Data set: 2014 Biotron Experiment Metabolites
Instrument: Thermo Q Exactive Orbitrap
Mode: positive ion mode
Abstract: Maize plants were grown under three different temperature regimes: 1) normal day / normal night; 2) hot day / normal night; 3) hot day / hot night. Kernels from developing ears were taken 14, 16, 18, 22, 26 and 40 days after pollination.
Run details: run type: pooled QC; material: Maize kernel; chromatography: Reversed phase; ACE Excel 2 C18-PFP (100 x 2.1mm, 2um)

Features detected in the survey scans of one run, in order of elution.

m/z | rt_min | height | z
86.993 | 5.34 | 5.6e4 | -
250.939 | 5.34 | 4.9e4 | -
126.055 | 5.36 | 8.4e4 | -
231.934 | 5.37 | 9.1e4 | -
117.980 | 5.37 | 4.4e4 | -
138.992 | 5.38 | 4.1e5 | -
154.993 | 5.39 | 2.1e5 | -
163.941 | 5.39 | 5.0e5 | -
181.951 | 5.39 | 4.3e5 | -
176.981 | 5.39 | 3.3e5 | -
139.039 | 5.39 | 7.1e4 | -
151.961 | 5.39 | 5.8e4 | -
163.965 | 5.40 | 1.7e5 | -
81.508 | 5.41 | 5.9e4 | -
102.034 | 5.42 | 6.0e5 | -
104.524 | 5.42 | 1.7e5 | -
79.520 | 5.42 | 7.5e4 | -
161.970 | 5.42 | 4.3e5 | -
120.967 | 5.43 | 1.0e5 | -
144.992 | 5.43 | 6.9e4 | -
96.045 | 5.43 | 5.2e4 | -
145.961 | 5.44 | 6.9e4 | -
160.970 | 5.46 | 6.5e4 | -
91.028 | 5.47 | 1.4e5 | -
81.521 | 5.47 | 1.2e5 | -
119.010 | 5.47 | 2.3e5 | -
126.055 | 5.47 | 8.7e4 | -
194.981 | 5.47 | 5.7e4 | -
88.526 | 5.50 | 8.8e4 | -
117.935 | 5.50 | 5.3e4 | -
178.951 | 5.50 | 4.3e4 | -
138.055 | 5.50 | 4.3e4 | -
114.030 | 5.52 | 6.6e4 | -
91.040 | 5.52 | 1.1e5 | -
93.016 | 5.54 | 1.8e5 | -
81.521 | 5.54 | 1.6e5 | -
104.524 | 5.54 | 1.6e5 | -
102.021 | 5.54 | 1.4e5 | -
102.536 | 5.54 | 4.5e4 | -
126.055 | 5.54 | 8.9e4 | -
96.045 | 5.55 | 5.0e4 | -
139.039 | 5.57 | 6.5e4 | -
96.045 | 5.59 | 5.3e4 | -
126.055 | 5.60 | 7.6e4 | -
156.042 | 5.60 | 2.0e5 | -
70.013 | 5.63 | 2.4e5 | -
81.521 | 5.65 | 1.8e5 | -
114.030 | 5.66 | 6.1e4 | -
79.520 | 5.67 | 8.8e4 | -
81.521 | 5.70 | 2.2e5 | -
186.981 | 5.70 | 3.2e5 | -
70.013 | 5.72 | 3.8e5 | -
88.526 | 5.72 | 1.2e5 | -
81.015 | 5.75 | 6.2e4 | -
139.964 | 5.76 | 1.6e5 | -
70.013 | 5.77 | 3.9e5 | -
122.548 | 5.77 | 1.2e5 | -
188.979 | 5.78 | 5.0e4 | -
110.009 | 5.79 | 7.2e4 | -
130.017 | 5.79 | 5.4e4 | -
168.977 | 5.79 | 4.7e4 | -
129.020 | 5.79 | 4.7e4 | -
81.521 | 5.80 | 4.3e5 | -
223.963 | 5.80 | 9.4e4 | -
100.033 | 5.82 | 2.7e5 | -
223.988 | 5.83 | 2.5e5 | -
178.009 | 5.84 | 4.6e4 | -
81.521 | 5.86 | 5.2e5 | -
213.018 | 5.86 | 1.1e5 | -
100.033 | 5.86 | 2.8e5 | -
70.013 | 5.87 | 5.3e5 | -
239.935 | 5.87 | 5.4e4 | -
167.977 | 5.88 | 5.7e5 | -
124.015 | 5.88 | 5.1e5 | -
236.939 | 5.88 | 5.5e4 | -
79.520 | 5.89 | 1.1e5 | -
166.981 | 5.91 | 5.1e4 | -
151.018 | 5.91 | 4.9e4 | -
211.941 | 5.91 | 4.4e4 | -
204.967 | 5.91 | 1.1e5 | -
120.024 | 5.92 | 3.5e5 | -
217.959 | 5.92 | 1.5e5 | -
279.925 | 5.94 | 1.3e5 | -
174.977 | 5.95 | 4.4e4 | -
70.013 | 5.96 | 6.4e5 | -
141.978 | 5.96 | 6.3e5 | -
104.524 | 5.96 | 1.9e5 | -
123.049 | 5.96 | 1.0e5 | -
138.986 | 5.97 | 2.9e5 | -
140.982 | 5.97 | 2.5e5 | -
183.989 | 5.97 | 1.6e5 | -
253.925 | 5.98 | 5.1e4 | -
99.014 | 5.98 | 8.2e4 | -
169.974 | 5.98 | 4.4e4 | -
132.004 | 5.99 | 3.7e5 | -
137.987 | 5.99 | 3.1e5 | -
158.003 | 6.00 | 4.7e5 | -
70.013 | 6.00 | 5.4e5 | -
164.030 | 6.00 | 4.4e4 | -
151.036 | 6.01 | 3.0e5 | 1
219.949 | 6.01 | 4.4e4 | -
130.008 | 6.02 | 2.3e5 | -
195.968 | 6.02 | 2.2e5 | -
142.978 | 6.02 | 6.7e4 | -
209.981 | 6.02 | 5.2e4 | -
176.013 | 6.03 | 1.5e5 | -
70.013 | 6.04 | 4.9e5 | -
126.990 | 6.05 | 9.0e4 | -
129.979 | 6.05 | 7.5e4 | -
148.019 | 6.06 | 2.0e5 | -
89.507 | 6.06 | 1.2e5 | -
198.001 | 6.06 | 6.0e4 | -
126.990 | 6.07 | 8.0e4 | -
165.982 | 6.07 | 6.2e4 | -
111.522 | 6.08 | 4.4e4 | -
83.537 | 6.08 | 6.5e4 | -
224.128 | 6.08 | 4.5e4 | -
174.953 | 6.09 | 4.3e4 | -
70.013 | 6.09 | 5.6e5 | -
140.986 | 6.09 | 6.2e4 | -
126.972 | 6.09 | 4.9e4 | -
79.520 | 6.10 | 6.3e4 | -
100.530 | 6.10 | 4.5e4 | -
108.518 | 6.11 | 5.6e4 | -
180.990 | 6.12 | 2.1e5 | -
110.522 | 6.12 | 1.3e5 | -
126.990 | 6.12 | 8.2e4 | -
251.930 | 6.12 | 7.1e4 | -
153.033 | 6.12 | 4.9e4 | -
123.056 | 6.12 | 4.5e4 | -
238.928 | 6.13 | 5.4e4 | -
100.033 | 6.13 | 3.6e5 | -
128.007 | 6.14 | 4.5e4 | -
101.528 | 6.15 | 1.4e5 | -
89.507 | 6.15 | 1.8e5 | -
181.988 | 6.15 | 7.8e4 | -
199.996 | 6.16 | 2.6e5 | -
110.522 | 6.17 | 1.5e5 | -
70.013 | 6.18 | 5.3e5 | -
89.507 | 6.18 | 1.9e5 | -
128.951 | 6.18 | 5.8e4 | -
207.985 | 6.18 | 4.5e4 | -
172.957 | 6.19 | 1.1e5 | -
123.049 | 6.20 | 6.9e4 | -
110.522 | 6.21 | 2.3e5 | -
111.522 | 6.21 | 7.2e4 | -
70.013 | 6.21 | 5.1e5 | -
89.507 | 6.21 | 2.8e5 | -
131.534 | 6.21 | 7.5e4 | -
163.123 | 6.21 | 6.0e4 | -
146.982 | 6.23 | 6.8e4 | -
200.996 | 6.26 | 7.0e4 | -
219.955 | 6.26 | 5.0e4 | -
126.990 | 6.27 | 7.9e4 | -
155.987 | 6.27 | 6.3e4 | -
70.013 | 6.28 | 4.8e5 | -
90.536 | 6.28 | 5.6e4 | -
84.082 | 6.29 | 7.9e4 | -
89.507 | 6.29 | 2.8e5 | -
139.050 | 6.29 | 6.0e4 | -
131.975 | 6.30 | 1.8e5 | -
119.001 | 6.31 | 2.2e5 | -
110.522 | 6.31 | 2.5e5 | -
115.965 | 6.31 | 4.9e4 | -
193.989 | 6.32 | 1.9e5 | -
176.140 | 6.32 | 1.1e5 | -
91.524 | 6.32 | 8.4e4 | -
70.013 | 6.34 | 5.0e5 | -
82.538 | 6.34 | 3.8e5 | -
156.966 | 6.34 | 1.4e5 | -
89.507 | 6.34 | 3.1e5 | -
110.522 | 6.35 | 2.9e5 | -
73.066 | 6.35 | 7.5e4 | -
113.964 | 6.36 | 5.6e5 | -
112.040 | 6.37 | 4.2e4 | -
271.917 | 6.37 | 4.6e4 | -
196.155 | 6.38 | 5.8e4 | -
144.113 | 6.38 | 4.4e4 | -
100.511 | 6.39 | 1.9e5 | -
90.507 | 6.41 | 7.9e4 | -
82.023 | 6.42 | 1.2e5 | -
184.961 | 6.42 | 5.3e4 | -
195.121 | 6.42 | 7.0e4 | -
173.079 | 6.43 | 1.3e5 | -
116.002 | 6.43 | 8.9e4 | -
123.049 | 6.44 | 5.0e5 | -
70.013 | 6.44 | 4.7e5 | -
89.507 | 6.44 | 4.5e5 | -
110.522 | 6.44 | 4.0e5 | -
132.531 | 6.44 | 4.7e4 | -
112.039 | 6.45 | 4.3e4 | -
102.046 | 6.46 | 7.6e4 | -
70.013 | 6.50 | 4.7e5 | -
112.520 | 6.50 | 5.6e4 | -
99.513 | 6.51 | 4.0e5 | -
110.522 | 6.52 | 3.8e5 | -
124.037 | 6.53 | 1.1e5 | -
183.004 | 6.53 | 8.2e4 | -
127.087 | 6.54 | 4.7e4 | -
112.040 | 6.56 | 4.9e4 | -
113.036 | 6.57 | 7.3e4 | -
89.507 | 6.58 | 4.8e5 | -
70.013 | 6.61 | 4.5e5 | -
113.036 | 6.61 | 7.1e4 | -
108.537 | 6.62 | 8.2e4 | -
110.522 | 6.63 | 4.4e5 | -
123.049 | 6.63 | 3.5e5 | -
112.039 | 6.63 | 4.7e4 | -
204.087 | 6.63 | 4.2e5 | -
186.076 | 6.64 | 1.0e5 | -
113.036 | 6.65 | 7.2e4 | -
89.507 | 6.65 | 5.5e5 | -
164.994 | 6.65 | 2.4e5 | -
163.998 | 6.65 | 1.1e5 | -
189.997 | 6.65 | 6.7e4 | -
130.534 | 6.65 | 4.6e4 | -
110.522 | 6.68 | 5.3e5 | -
113.036 | 6.69 | 9.0e4 | -
108.081 | 6.69 | 5.8e4 | -
110.522 | 6.70 | 4.8e5 | -
167.495 | 6.70 | 9.6e4 | -
111.056 | 6.70 | 6.4e4 | -
112.520 | 6.70 | 5.8e4 | -
90.504 | 6.70 | 4.6e4 | -
79.019 | 6.70 | 5.6e5 | -
125.530 | 6.70 | 4.6e4 | -
232.118 | 6.71 | 2.9e5 | 1
138.055 | 6.71 | 5.4e4 | -
102.061 | 6.72 | 7.5e4 | -
413.267 | 6.72 | 4.3e4 | -
191.993 | 6.72 | 4.3e4 | -
226.069 | 6.72 | 8.6e4 | -
110.522 | 6.73 | 4.7e5 | -
99.014 | 6.73 | 2.3e5 | -
123.049 | 6.73 | 1.9e5 | -
70.013 | 6.75 | 4.3e5 | -
77.999 | 6.76 | 1.0e5 | -
126.055 | 6.76 | 1.4e5 | -
190.993 | 6.77 | 6.3e5 | -
151.023 | 6.77 | 5.9e4 | -
196.094 | 6.77 | 5.2e4 | -
164.002 | 6.77 | 5.8e4 | -
216.100 | 6.78 | 2.4e5 | -
240.975 | 6.78 | 4.6e4 | -
70.013 | 6.79 | 4.1e5 | -
143.040 | 6.80 | 3.8e5 | -
91.025 | 6.80 | 1.3e5 | -
123.055 | 6.80 | 4.5e4 | -
92.523 | 6.81 | 3.0e5 | -
112.520 | 6.81 | 6.5e4 | -
166.991 | 6.81 | 4.3e4 | -
90.549 | 6.82 | 5.3e4 | -
161.003 | 6.83 | 1.5e5 | -
210.113 | 6.83 | 1.5e5 | -
143.071 | 6.83 | 5.5e4 | -
70.013 | 6.83 | 3.9e5 | -
123.049 | 6.84 | 5.2e5 | -
126.990 | 6.84 | 6.4e4 | -
130.534 | 6.84 | 5.2e4 | -
123.081 | 6.84 | 1.5e5 | -
113.036 | 6.85 | 9.5e4 | -
90.009 | 6.85 | 4.7e4 | -
240.181 | 6.86 | 3.2e5 | 1
166.123 | 6.86 | 6.5e4 | -
217.105 | 6.87 | 5.7e5 | 1
195.123 | 6.87 | 2.2e5 | -
247.166 | 6.87 | 7.8e4 | -
98.014 | 6.87 | 1.7e5 | -
90.507 | 6.87 | 1.1e5 | -
102.046 | 6.87 | 1.1e5 | -
104.532 | 6.87 | 6.2e4 | -
123.049 | 6.88 | 2.3e5 | -
70.013 | 6.90 | 4.2e5 | -
165.114 | 6.90 | 9.6e4 | -
102.013 | 6.90 | 4.9e4 | -
140.107 | 6.91 | 6.8e4 | -
90.507 | 6.91 | 1.2e5 | -
94.546 | 6.91 | 1.0e5 | -
235.962 | 6.92 | 9.4e4 | -
126.990 | 6.92 | 5.7e4 | -
188.998 | 6.93 | 7.3e4 | -
111.092 | 6.94 | 1.2e5 | -
112.520 | 6.96 | 6.0e4 | -
167.999 | 6.96 | 6.8e4 | -
70.013 | 6.97 | 4.1e5 | -
90.009 | 6.98 | 4.8e4 | -
102.007 | 6.99 | 1.3e5 | -
234.957 | 6.99 | 8.3e4 | -
162.002 | 7.03 | 1.3e5 | -
123.049 | 7.04 | 3.5e5 | -
199.992 | 7.04 | 6.7e4 | -
126.990 | 7.04 | 6.4e4 | -
192.990 | 7.04 | 5.7e4 | -
158.490 | 7.04 | 1.1e5 | -
114.027 | 7.05 | 4.2e4 | -
123.049 | 7.06 | 2.9e5 | -
166.084 | 7.06 | 6.0e4 | -
99.013 | 7.07 | 8.6e4 | -
121.971 | 7.07 | 5.0e4 | -
102.067 | 7.07 | 4.3e4 | -
100.029 | 7.08 | 1.2e5 | -
90.009 | 7.08 | 5.6e4 | -
123.049 | 7.10 | 4.3e5 | -
201.986 | 7.10 | 6.6e4 | -
126.990 | 7.10 | 5.0e4 | -
70.013 | 7.10 | 3.8e5 | -
199.029 | 7.10 | 1.1e5 | -
233.966 | 7.10 | 8.7e4 | -
112.520 | 7.10 | 8.4e4 | -
181.163 | 7.10 | 8.1e4 | -
122.097 | 7.10 | 7.6e4 | -
123.046 | 7.10 | 6.0e4 | -
102.013 | 7.10 | 5.7e4 | -
171.035 | 7.11 | 7.8e4 | -
260.924 | 7.11 | 4.9e4 | -
227.983 | 7.11 | 2.8e5 | -
99.011 | 7.11 | 6.2e4 | -
123.049 | 7.13 | 3.4e5 | -
90.009 | 7.13 | 4.9e4 | -
126.128 | 7.14 | 1.6e5 | -
130.086 | 7.14 | 1.1e5 | -
158.087 | 7.15 | 3.4e5 | 1
123.049 | 7.15 | 4.3e5 | -
97.515 | 7.15 | 2.3e5 | -
219.054 | 7.15 | 4.9e4 | -
114.559 | 7.15 | 4.7e4 | -
152.128 | 7.16 | 2.5e5 | -
112.040 | 7.16 | 5.4e4 | -
117.092 | 7.16 | 1.9e5 | -
73.066 | 7.16 | 6.8e4 | -
126.990 | 7.16 | 5.7e4 | -
115.087 | 7.16 | 5.3e4 | -
89.061 | 7.17 | 1.7e5 | -
116.547 | 7.17 | 1.2e5 | -
90.009 | 7.17 | 4.8e4 | -
128.055 | 7.18 | 2.8e5 | -
208.133 | 7.18 | 2.0e5 | 1
90.507 | 7.18 | 1.4e5 | -
131.574 | 7.18 | 5.5e4 | -
90.536 | 7.18 | 5.2e4 | -
239.149 | 7.19 | 6.0e5 | 1
256.176 | 7.19 | 3.4e5 | 1
126.990 | 7.19 | 5.6e4 | -
143.107 | 7.20 | 1.7e5 | -
112.520 | 7.20 | 6.3e4 | -
90.009 | 7.20 | 5.0e4 | -
151.022 | 7.21 | 8.7e4 | -
91.025 | 7.22 | 1.1e5 | -
127.087 | 7.22 | 4.4e4 | -
91.028 | 7.23 | 6.1e5 | -
183.099 | 7.23 | 1.7e5 | -
141.062 | 7.24 | 4.7e4 | -
118.050 | 7.24 | 4.3e4 | -
123.049 | 7.25 | 4.6e5 | -
70.013 | 7.25 | 3.5e5 | -
211.094 | 7.25 | 4.8e4 | -
130.065 | 7.26 | 1.5e5 | -
94.546 | 7.26 | 1.2e5 | -
275.110 | 7.30 | 5.1e4 | -
123.049 | 7.31 | 4.8e5 | -
126.990 | 7.31 | 4.7e4 | -
178.123 | 7.32 | 1.5e5 | 1
90.009 | 7.32 | 4.8e4 | -
154.486 | 7.33 | 7.2e4 | -
170.118 | 7.33 | 5.2e4 | -
210.110 | 7.34 | 1.4e5 | -
70.013 | 7.37 | 3.7e5 | -
179.003 | 7.38 | 8.6e4 | -
134.037 | 7.38 | 5.2e4 | -
94.547 | 7.38 | 1.2e5 | -
90.009 | 7.38 | 5.2e4 | -
90.549 | 7.39 | 4.3e4 | -
111.056 | 7.40 | 6.9e4 | -
169.998 | 7.40 | 5.9e4 | -
126.990 | 7.41 | 5.3e4 | -
123.046 | 7.42 | 6.6e4 | -
222.110 | 7.43 | 4.6e4 | -
300.202 | 7.43 | 6.0e5 | -
83.518 | 7.43 | 9.0e4 | -
166.004 | 7.43 | 7.7e4 | -
328.233 | 7.45 | 3.8e5 | 1
283.176 | 7.45 | 2.7e5 | 1
301.205 | 7.45 | 8.5e4 | -
94.547 | 7.46 | 1.1e5 | -
174.034 | 7.46 | 8.0e4 | -
90.009 | 7.46 | 6.0e4 | -
70.013 | 7.46 | 3.8e5 | -
123.046 | 7.47 | 6.8e4 | -
115.095 | 7.48 | 8.8e4 | -
213.113 | 7.49 | 4.6e4 | -
91.028 | 7.50 | 5.8e5 | -
70.013 | 7.50 | 3.3e5 | -
167.107 | 7.50 | 4.3e4 | -
104.009 | 7.50 | 8.3e4 | -
73.532 | 7.50 | 7.3e4 | -
90.009 | 7.50 | 5.6e4 | -
224.126 | 7.50 | 4.4e4 | -
155.505 | 7.51 | 1.1e5 | -
94.547 | 7.52 | 1.2e5 | -
70.013 | 7.53 | 3.2e5 | -
